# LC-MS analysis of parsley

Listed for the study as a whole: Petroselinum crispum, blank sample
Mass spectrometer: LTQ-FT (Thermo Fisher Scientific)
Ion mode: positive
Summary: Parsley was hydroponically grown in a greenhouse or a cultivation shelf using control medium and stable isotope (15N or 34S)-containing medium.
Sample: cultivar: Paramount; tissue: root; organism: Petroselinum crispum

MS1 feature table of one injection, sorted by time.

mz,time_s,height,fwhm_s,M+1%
577.2939,4115,4.4e4,17,37
583.2547,4119,4.9e4,17,33
714.3415,4119,2.8e4,27,-
564.2369,4123,4.7e4,19,32
403.2224,4125,4.3e4,19,26
704.2972,4125,3.9e4,21,32
614.3121,4129,2.9e4,8,-
614.3001,4136,2.9e4,20,-
608.2634,4138,4.9e4,17,31
580.2684,4148,3.3e4,14,30
614.3082,4162,3.1e4,10,-
714.3417,4168,3.0e4,19,38
419.2537,4174,3.2e4,30,19
437.2643,4176,8.4e4,26,25
459.2463,4176,3.1e4,18,19
548.2423,4180,4.5e4,14,32
611.2812,4186,4.1e4,20,30
716.3579,4188,8.3e4,19,38
654.3057,4190,6.1e4,15,39
634.3333,4192,4.9e4,10,25
691.1210,4192,3.4e4,15,-
637.3154,4194,4.6e4,13,25
634.2728,4194,4.4e4,13,30
648.2953,4194,3.7e4,15,42
725.2893,4196,4.9e4,15,35
812.4798,4196,4.2e4,17,52
475.2258,4204,6.1e4,5,-
552.8805,4206,8.4e4,5,-
789.8193,4206,4.4e4,9,-
425.3114,4210,6.0e4,13,-
368.6035,4210,4.4e4,25,-
614.3910,4210,2.9e4,18,-
1382.1782,4212,1.3e5,18,-
748.6428,4212,1.2e5,18,-
394.9293,4212,1.2e5,18,-
847.0709,4212,1.1e5,18,-
1105.7567,4212,1.1e5,18,-
921.4725,4212,1.1e5,18,-
554.2564,4212,9.9e4,13,-
550.3030,4212,8.0e4,16,31
